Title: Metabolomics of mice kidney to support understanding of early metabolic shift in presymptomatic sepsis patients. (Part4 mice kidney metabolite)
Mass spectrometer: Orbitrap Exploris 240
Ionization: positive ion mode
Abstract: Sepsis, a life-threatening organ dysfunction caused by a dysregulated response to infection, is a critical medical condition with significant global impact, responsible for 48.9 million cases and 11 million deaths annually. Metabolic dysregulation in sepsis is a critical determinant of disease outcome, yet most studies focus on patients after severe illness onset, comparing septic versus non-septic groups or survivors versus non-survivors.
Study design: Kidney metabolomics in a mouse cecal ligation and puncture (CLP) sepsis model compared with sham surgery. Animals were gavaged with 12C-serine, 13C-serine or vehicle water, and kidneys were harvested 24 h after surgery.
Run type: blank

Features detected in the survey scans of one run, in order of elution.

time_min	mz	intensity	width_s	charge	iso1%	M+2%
5.67	217.105	2.6e5	4	-	-	-
5.67	177.112	2.6e5	4	-	-	-
5.67	127.075	5.5e4	16	-	-	-
5.67	163.112	2.7e4	20	-	-	-
5.69	212.149	6.9e4	4	-	-	-
5.71	318.191	1.0e5	3	-	-	-
5.74	233.149	1.2e5	3	-	-	-
5.74	140.071	2.9e4	10	-	-	-
5.74	233.102	2.4e4	4	-	-	-
5.75	250.144	8.7e4	9	-	-	-
5.75	179.091	4.2e4	6	-	-	-
5.75	381.801	3.3e4	59	-	-	-
5.76	300.202	3.1e5	4	-	-	-
5.76	283.175	1.6e5	3	-	-	-
5.76	281.899	4.4e4	63	-	-	-
5.76	137.046	2.4e4	32	-	-	-
5.77	224.122	4.2e4	6	-	-	-
5.77	73.028	4.0e4	28	-	-	-
5.78	220.133	5.3e4	12	-	-	-
5.78	158.081	2.5e4	37	-	-	-
5.80	269.160	4.5e5	5	1	13	-
5.80	286.186	5.0e4	5	-	-	-
5.80	291.142	3.9e4	4	-	-	-
5.80	422.804	3.6e4	55	-	-	-
5.80	173.165	3.3e4	4	-	-	-
5.82	263.889	1.3e5	81	-	-	-
5.82	220.118	2.4e4	7	-	-	-
5.83	202.107	3.0e4	23	-	-	-
5.84	206.139	1.8e5	5	-	-	-
5.84	165.112	7.1e4	6	-	-	-
5.84	175.096	4.1e4	35	-	-	-
5.84	233.102	2.9e4	3	-	-	-
5.84	228.121	2.4e4	4	-	-	-
5.85	431.819	4.0e4	30	-	-	-
5.85	122.974	3.6e4	67	-	-	-
5.85	294.920	3.2e4	67	-	-	-
5.85	181.072	3.2e4	7	-	-	-
5.87	484.828	4.4e4	40	-	-	-
5.88	252.109	1.5e5	4	-	-	-
5.88	103.050	4.9e4	80	-	-	-
5.88	115.039	3.6e4	22	-	-	-
5.88	467.801	3.3e4	36	-	-	-
5.88	470.812	2.8e4	33	-	-	-
5.89	136.062	4.7e4	63	-	-	-
5.89	312.181	4.0e4	3	-	-	-
5.90	464.723	4.7e4	77	-	-	-
5.90	104.107	3.1e4	75	-	-	-
5.91	269.160	3.6e5	3	1	10	-
5.91	270.155	1.4e5	3	-	-	-
5.91	363.790	4.2e4	51	-	-	-
5.91	149.972	3.5e4	79	-	-	-
5.92	235.118	5.0e4	4	-	-	-
5.92	127.075	4.9e4	18	-	-	-
5.92	262.878	2.6e4	54	-	-	-
5.94	159.102	3.6e5	4	-	-	-
5.94	258.170	2.0e5	3	-	-	-
5.94	71.049	8.1e4	4	-	-	-
5.94	137.970	5.1e4	59	-	-	-
5.94	194.139	4.1e4	3	-	-	-
5.94	265.889	3.5e4	41	-	-	-
5.94	199.094	3.2e4	4	-	-	-
5.94	499.828	2.7e4	21	-	-	-
5.95	139.050	2.4e4	59	-	-	-
5.96	344.228	3.4e5	3	-	-	-
5.96	327.202	6.6e4	2	-	-	-
5.97	199.108	6.4e4	4	-	-	-
5.98	183.149	1.6e5	3	-	-	-
5.98	165.112	1.3e5	3	-	-	-
5.98	103.075	5.9e4	4	-	-	-
6.00	162.112	2.7e4	26	-	-	-
6.01	256.175	4.6e5	3	1	12	-
6.01	133.086	3.4e5	3	-	-	-
6.01	177.112	1.3e5	3	-	-	-
6.01	261.131	1.0e5	3	-	-	-
6.01	186.112	7.0e4	4	-	-	-
6.01	119.090	6.1e4	79	-	-	-
6.01	224.123	4.6e4	9	-	-	-
6.01	195.113	4.4e4	5	-	-	-
6.01	197.128	2.6e4	18	-	-	-
6.01	145.954	2.3e4	30	-	-	-
6.02	188.164	3.6e4	4	-	-	-
6.02	266.175	3.0e4	5	-	-	-
6.02	115.095	2.6e4	37	-	-	-
6.03	269.197	5.1e4	3	-	-	-
6.03	164.093	3.2e4	5	-	-	-
6.03	174.112	2.9e4	7	-	-	-
6.03	481.817	2.7e4	34	-	-	-
6.03	110.060	2.6e4	45	-	-	-
6.03	226.134	2.4e4	31	-	-	-
6.04	313.186	3.7e5	4	1	16	-
6.04	208.133	1.2e5	8	-	-	-
6.05	330.212	1.5e5	5	-	-	-
6.05	193.134	2.7e4	3	-	-	-
6.05	170.081	2.5e4	34	-	-	-
6.07	347.145	1.2e5	3	-	-	-
6.07	168.138	6.7e4	10	-	-	-
6.07	171.169	4.0e4	61	-	-	-
6.07	210.113	2.5e4	38	-	-	-
6.07	161.096	2.3e4	35	-	-	-
6.08	171.114	8.2e4	3	-	-	-
6.09	157.083	2.0e5	8	-	-	-
6.09	328.160	1.3e5	4	-	-	-
6.09	192.972	2.9e4	70	-	-	-
6.11	135.102	2.7e5	8	1	7	-
6.11	388.254	2.6e5	3	-	-	-
6.11	117.091	1.9e5	8	-	-	-
6.11	203.091	1.0e5	3	-	-	-
6.11	152.128	5.4e4	7	-	-	-
6.11	240.144	3.8e4	4	-	-	-
6.11	376.820	2.9e4	37	-	-	-
6.11	103.039	2.4e4	6	-	-	-
6.12	222.149	3.9e5	3	1	17	-
6.12	113.096	3.4e5	6	1	8	-
6.12	158.118	2.8e5	6	-	-	-
6.12	203.139	1.7e5	6	-	-	-
6.12	95.085	1.7e5	6	-	-	-
6.12	177.112	1.6e5	4	-	-	-
6.12	115.075	1.5e5	5	-	-	-
6.12	241.095	8.3e4	5	-	-	-
6.12	161.117	5.1e4	5	-	-	-
6.12	125.107	5.0e4	7	-	-	-
6.12	219.123	5.0e4	8	-	-	-
6.12	224.123	4.7e4	5	-	-	-
6.12	517.778	3.7e4	42	-	-	-
6.12	194.139	2.8e4	3	-	-	-
6.14	313.186	3.3e5	3	-	-	-
6.14	220.170	3.7e4	3	-	-	-
6.15	314.181	4.3e5	3	-	-	-
6.15	297.154	3.8e5	3	-	-	-
6.15	100.932	2.5e4	56	-	-	-
6.16	282.170	1.9e5	4	-	-	-
6.16	179.128	1.5e5	3	-	-	-
6.16	114.066	1.1e5	75	-	-	-
6.16	227.089	4.5e4	12	-	-	-
6.16	215.032	3.6e4	5	-	-	-
6.16	185.080	3.2e4	10	-	-	-
6.16	119.070	3.1e4	27	-	-	-
6.17	184.144	1.1e5	4	-	-	-
6.17	144.065	8.4e4	190	-	-	-
6.17	201.110	5.1e4	3	-	-	-
6.17	259.115	2.6e4	6	-	-	-
6.18	209.138	4.7e5	3	-	-	-
6.18	177.076	1.1e5	3	-	-	-
6.18	159.102	8.6e4	10	-	-	-
6.18	139.123	3.2e4	14	-	-	-
6.18	130.123	2.6e4	13	-	-	-
6.20	171.115	2.6e5	3	-	-	-
6.20	160.133	5.6e4	4	-	-	-
6.20	199.097	5.4e4	3	-	-	-
6.20	326.269	3.1e4	68	-	-	-
6.20	129.091	2.9e4	30	-	-	-
6.20	123.117	2.6e4	25	-	-	-
6.20	132.066	2.6e4	64	-	-	-
6.22	374.239	2.8e5	4	1	15	-
6.22	190.107	3.9e4	4	-	-	-
6.22	181.086	2.8e4	8	-	-	-
6.23	432.280	1.8e5	3	-	-	-
6.23	357.212	1.6e5	4	-	-	-
6.23	173.079	4.7e4	8	-	-	-
6.24	185.128	3.8e4	15	-	-	-
6.24	264.160	3.7e4	6	-	-	-
6.24	67.054	3.4e4	20	-	-	-
6.24	237.133	3.0e4	7	-	-	-
6.25	355.288	2.5e4	13	-	-	-
6.26	372.187	2.8e5	4	-	-	-
6.26	187.144	1.7e5	4	-	-	-
6.26	170.117	1.2e5	4	-	-	-
6.26	214.107	4.6e4	11	-	-	-
6.26	95.049	3.8e4	45	-	-	-
6.26	233.102	3.4e4	4	-	-	-
6.26	197.078	3.2e4	16	-	-	-
6.28	209.138	2.9e5	4	-	-	-
6.28	273.095	2.7e4	4	-	-	-
6.29	143.064	2.6e4	18	-	-	-
6.30	330.212	1.7e5	4	-	-	-
6.30	263.149	6.6e4	4	-	-	-
6.30	248.149	4.3e4	4	-	-	-
6.30	183.050	3.7e4	8	-	-	-
6.30	197.066	3.7e4	4	-	-	-
6.30	103.039	2.4e4	4	-	-	-
6.30	253.216	2.4e4	47	-	-	-
6.30	172.141	2.3e4	17	-	-	-
6.30	271.227	2.3e4	10	-	-	-
6.31	358.207	5.0e5	3	1	17	-
6.31	227.175	3.1e5	5	1	14	-
6.31	341.181	1.1e5	4	-	-	-
6.31	231.170	7.1e4	3	-	-	-
6.31	141.000	4.6e4	168	-	-	-
6.31	141.031	2.8e4	40	-	-	-
6.32	169.086	2.8e5	5	1	9	-
6.32	187.096	1.3e5	4	-	-	-
6.32	204.123	1.2e5	4	-	-	-
6.32	109.065	1.1e5	11	-	-	-
6.32	266.148	1.1e5	4	-	-	-
6.33	183.102	4.3e5	5	1	11	-
6.33	199.144	1.3e5	4	-	-	-
6.33	267.144	1.1e5	3	-	-	-
6.33	284.170	1.0e5	3	-	-	-
6.33	152.020	9.1e4	4	-	-	-
6.33	244.166	5.3e4	3	-	-	-
